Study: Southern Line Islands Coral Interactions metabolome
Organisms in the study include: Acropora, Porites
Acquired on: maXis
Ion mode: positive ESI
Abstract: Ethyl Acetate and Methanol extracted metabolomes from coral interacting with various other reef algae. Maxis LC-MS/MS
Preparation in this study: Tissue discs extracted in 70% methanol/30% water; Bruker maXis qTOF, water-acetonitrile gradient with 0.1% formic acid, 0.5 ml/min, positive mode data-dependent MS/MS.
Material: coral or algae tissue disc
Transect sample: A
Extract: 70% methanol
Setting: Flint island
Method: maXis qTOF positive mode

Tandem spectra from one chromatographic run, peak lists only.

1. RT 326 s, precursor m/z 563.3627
561.3438	54%
560.3387	100%
478.9629	62%
443.0031	46%
426.1303	44%
420.8914	44%
415.7945	43%
414.8778	40%
413.2658	43%
406.8142	42%
388.8738	47%
362.1945	43%
360.1935	46%
340.3408	52%
313.2035	49%
303.2483	43%
283.0130	58%
104.1088	40%

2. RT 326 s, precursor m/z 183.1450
176.0969	43%
161.9936	58%
159.0809	41%
159.0031	46%
152.9455	48%
138.9572	39%
135.9428	33%
134.9394	100%
128.9881	45%
128.9615	47%
126.9744	57%
126.9527	40%
120.9523	48%
116.9688	65%
116.9289	41%
101.9491	72%
99.0420	46%
98.9727	43%

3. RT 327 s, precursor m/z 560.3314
557.8357	90%
546.2707	100%
503.3053	75%
454.8629	97%
446.8691	87%
440.2980	62%
432.8000	63%
419.3371	67%
386.7846	62%
361.8613	73%
349.8914	82%
347.2456	62%
340.8918	67%
293.8806	83%
289.1565	58%
250.1788	67%
231.0347	83%
184.0801	67%

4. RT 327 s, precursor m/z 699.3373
699.3464	90%
696.3288	100%
602.1771	36%
492.7825	34%
458.2780	31%
412.7804	32%
404.0599	33%
356.6552	44%
280.2608	57%
263.2554	96%
262.2554	52%
261.0486	33%
260.2329	46%
233.2241	33%
180.1078	49%
159.0633	35%
152.1441	35%
135.0064	37%

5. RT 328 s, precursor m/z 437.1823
437.1864	100%
365.1666	46%
344.9757	43%
323.1763	41%
318.9895	44%
314.9389	38%
306.8706	38%
303.1270	38%
288.0137	41%
282.8721	43%
267.1327	48%
263.2483	50%
195.0905	45%
193.0193	49%
169.1515	38%
133.9793	50%
119.9779	45%
101.9651	48%

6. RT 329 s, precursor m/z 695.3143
695.3211	100%
680.3354	34%
576.9130	23%
540.2769	15%
516.7859	17%
507.2694	21%
504.8113	16%
499.1568	20%
487.9036	24%
435.8323	27%
356.8282	33%
350.8490	17%
303.1825	18%
232.7715	21%
211.0851	14%
163.1127	23%
162.1431	18%
134.0991	20%

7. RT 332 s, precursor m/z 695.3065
695.3156	100%
567.9976	24%
564.1476	23%
511.8923	23%
492.1505	27%
446.1893	28%
438.1827	25%
384.2090	27%
378.1662	24%
364.0755	23%
357.1550	24%
313.1645	29%
288.9228	28%
269.1663	29%
179.1073	29%
177.1098	29%
99.0479	34%
86.9540	27%

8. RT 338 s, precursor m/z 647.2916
629.3021	8%
533.5435	10%
488.8318	8%
447.0353	9%
389.3136	8%
369.0546	19%
368.0531	100%
350.0392	63%
332.0370	7%
265.2623	8%
263.2540	8%
262.2543	19%
260.8461	8%
249.8956	7%
203.0148	8%
178.0755	10%
121.1012	8%
120.0892	8%

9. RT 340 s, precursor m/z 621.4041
619.2888	67%
590.4001	73%
496.3542	100%
478.7360	57%
461.1198	67%
460.8762	70%
448.8630	82%
385.1576	58%
383.9827	68%
336.2185	60%
328.1147	58%
321.1718	68%
317.2494	72%
253.0992	63%
239.2997	87%
220.2214	65%
218.0822	62%
109.0668	68%

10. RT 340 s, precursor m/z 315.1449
312.9320	29%
301.1478	25%
274.0308	33%
260.9198	25%
254.1928	24%
246.9496	28%
240.1225	27%
231.8914	29%
218.1871	100%
215.2346	27%
195.1376	30%
183.0746	25%
181.0866	25%
180.1263	33%
178.1178	26%
134.0990	28%
130.1571	24%
129.0920	29%

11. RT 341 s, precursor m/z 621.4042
619.2844	68%
537.6800	77%
489.8664	72%
480.2532	72%
478.1923	68%
440.8119	75%
409.2094	74%
377.2537	70%
376.8633	100%
370.1624	70%
365.2275	79%
363.2864	67%
338.1193	63%
315.9536	63%
301.1377	77%
289.1769	84%
247.1309	70%
116.8483	81%

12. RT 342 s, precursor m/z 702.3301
700.3702	12%
699.3574	19%
564.0491	4%
437.1966	5%
377.9074	4%
281.2689	8%
280.3030	4%
280.2635	42%
263.2566	34%
262.2531	100%
262.2013	5%
261.0841	4%
261.0358	22%
246.2284	6%
245.2274	10%
164.9686	4%
101.8647	4%
86.0876	4%

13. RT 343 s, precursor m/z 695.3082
590.7347	35%
549.2383	49%
533.2697	34%
520.8391	55%
519.2868	34%
518.1172	49%
493.7995	56%
490.8230	46%
453.1667	38%
441.1464	46%
438.2166	100%
437.1947	43%
347.1531	45%
325.1725	44%
325.1223	42%
293.0484	39%
163.0582	43%
129.9870	48%

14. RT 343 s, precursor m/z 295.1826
265.0095	28%
221.9293	40%
214.1325	26%
211.0678	31%
208.9104	31%
207.1077	29%
204.9307	28%
194.9155	38%
184.9156	35%
163.1153	35%
160.1396	27%
138.0648	33%
137.0575	100%
134.9395	26%
125.0626	76%
123.0452	41%
119.9802	32%
109.0586	40%

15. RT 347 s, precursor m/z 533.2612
484.9405	69%
483.9985	70%
475.2328	69%
439.0960	75%
438.8375	84%
438.7916	64%
421.1896	67%
411.8065	72%
398.3747	67%
347.8468	72%
342.8239	77%
296.1948	67%
294.2830	64%
224.9639	66%
205.0931	74%
171.1455	82%
135.0596	100%
97.0593	64%

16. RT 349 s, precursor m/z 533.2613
471.7593	73%
364.9993	63%
338.0717	68%
331.2121	100%
311.1111	63%
299.0723	82%
297.2028	65%
289.2175	63%
265.1131	85%
235.1309	87%
178.1153	68%
177.0225	78%
164.9865	68%
158.0883	93%
134.9949	77%
132.1059	68%
124.1094	70%
104.1047	68%

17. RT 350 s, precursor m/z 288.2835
288.2856	100%
270.2789	82%
256.2948	32%
254.9836	37%
219.0975	32%
212.8439	31%
200.9581	30%
194.9097	46%
188.0738	31%
183.1077	37%
178.9955	26%
175.1445	27%
160.0790	29%
150.9238	27%
148.9910	34%
140.1455	33%
134.9347	27%
106.0859	42%

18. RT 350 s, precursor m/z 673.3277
437.1834	42%
275.2018	39%
257.1887	71%
246.1652	47%
243.2085	52%
239.1716	60%
237.1279	33%
229.2048	35%
217.0899	36%
215.1780	100%
197.1328	33%
187.1533	34%
175.1472	35%
173.1353	37%
153.0931	34%
137.0818	35%
133.1006	37%
117.0712	33%

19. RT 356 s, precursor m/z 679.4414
509.3331	74%
479.2892	82%
454.1920	89%
451.0331	79%
438.1821	74%
409.1244	84%
365.2119	74%
335.2600	66%
261.2263	87%
175.1471	66%
169.0711	77%
163.1507	100%
149.1441	92%
127.0580	68%
123.1157	84%
121.0923	73%
120.0891	81%
56.8987	66%

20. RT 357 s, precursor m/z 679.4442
573.2612	34%
469.1946	38%
461.3423	39%
437.1739	33%
408.3118	29%
400.3355	34%
383.8737	34%
353.2713	44%
298.1160	32%
292.2072	36%
262.2225	34%
261.2168	46%
195.1266	30%
175.1314	29%
163.1508	31%
163.0635	100%
145.0501	32%
135.1228	37%

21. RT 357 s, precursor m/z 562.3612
560.3110	56%
542.8242	50%
527.4232	51%
417.1958	56%
403.8517	82%
392.8322	76%
389.9656	60%
378.7821	51%
374.4328	56%
366.0342	64%
357.1476	57%
351.0986	79%
342.1497	60%
295.1405	53%
194.1186	79%
145.0956	56%
132.0982	100%
104.1101	97%

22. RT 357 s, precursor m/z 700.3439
697.3399	84%
611.6404	58%
609.1914	50%
594.7902	54%
573.1945	59%
533.2903	61%
437.1970	100%
391.2126	54%
378.2825	53%
340.1718	70%
317.1751	50%
315.1685	51%
302.2369	54%
268.8726	54%
163.1101	57%
143.0887	53%
135.0550	58%
109.0980	58%

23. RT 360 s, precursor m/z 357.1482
357.1510	85%
352.8128	55%
323.9103	55%
299.8991	58%
296.8667	100%
293.0523	87%
277.1348	95%
259.1548	65%
255.1078	53%
249.9211	58%
229.1448	58%
228.0613	61%
219.0554	72%
158.9956	88%
146.0203	62%
133.0639	71%
131.0010	57%
111.0464	63%

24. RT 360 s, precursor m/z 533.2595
531.2840	55%
514.2192	61%
439.3673	100%
435.2342	73%
390.1428	60%
385.1424	61%
382.4519	81%
351.9946	79%
307.1498	58%
302.1437	58%
290.1424	78%
277.1370	60%
252.8082	79%
250.2576	60%
164.9916	54%
149.1345	58%
107.9659	61%
104.1049	64%

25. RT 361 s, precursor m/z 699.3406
697.3373	100%
696.4188	20%
696.2087	22%
651.1866	18%
558.8182	28%
537.2919	20%
537.1351	20%
534.7022	26%
437.1944	31%
405.0645	20%
379.2121	23%
375.3383	19%
359.2646	19%
340.2451	20%
216.1788	23%
189.1563	22%
161.1308	41%
159.1134	21%

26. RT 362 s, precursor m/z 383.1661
381.2632	100%
381.1370	12%
380.8806	13%
342.3336	14%
330.2453	12%
323.9852	13%
302.1463	12%
241.0761	19%
219.0533	12%
175.0471	12%
171.0630	26%
164.9250	14%
157.9531	13%
147.0851	12%
147.0276	13%
133.1016	11%
123.0473	13%
118.0259	15%

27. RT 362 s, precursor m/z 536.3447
534.2769	53%
533.2693	100%
476.8911	29%
436.9876	36%
430.6655	27%
412.9700	29%
390.1461	28%
386.8272	27%
332.1106	35%
305.0112	32%
280.1600	29%
268.1190	28%
221.1231	26%
177.9637	30%
149.0174	36%
132.1023	30%
104.1077	66%
89.0845	33%

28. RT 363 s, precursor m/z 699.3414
697.3383	100%
596.6892	79%
538.4780	60%
538.2886	69%
535.5906	81%
491.7486	60%
489.2184	69%
480.8459	64%
460.3677	64%
338.2433	61%
286.2225	73%
280.2633	71%
275.1653	64%
252.1184	69%
201.1668	69%
185.1156	63%
129.0761	61%
104.1106	74%

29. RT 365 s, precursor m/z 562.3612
532.2759	34%
466.4015	27%
466.1523	30%
459.3573	29%
412.1059	33%
364.3004	31%
363.1806	28%
325.2877	32%
277.1771	27%
262.0855	32%
259.1679	32%
253.1947	26%
248.8618	27%
185.0023	32%
178.1085	44%
133.1087	31%
132.1014	76%
104.1090	100%

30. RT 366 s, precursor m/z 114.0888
114.0901	100%
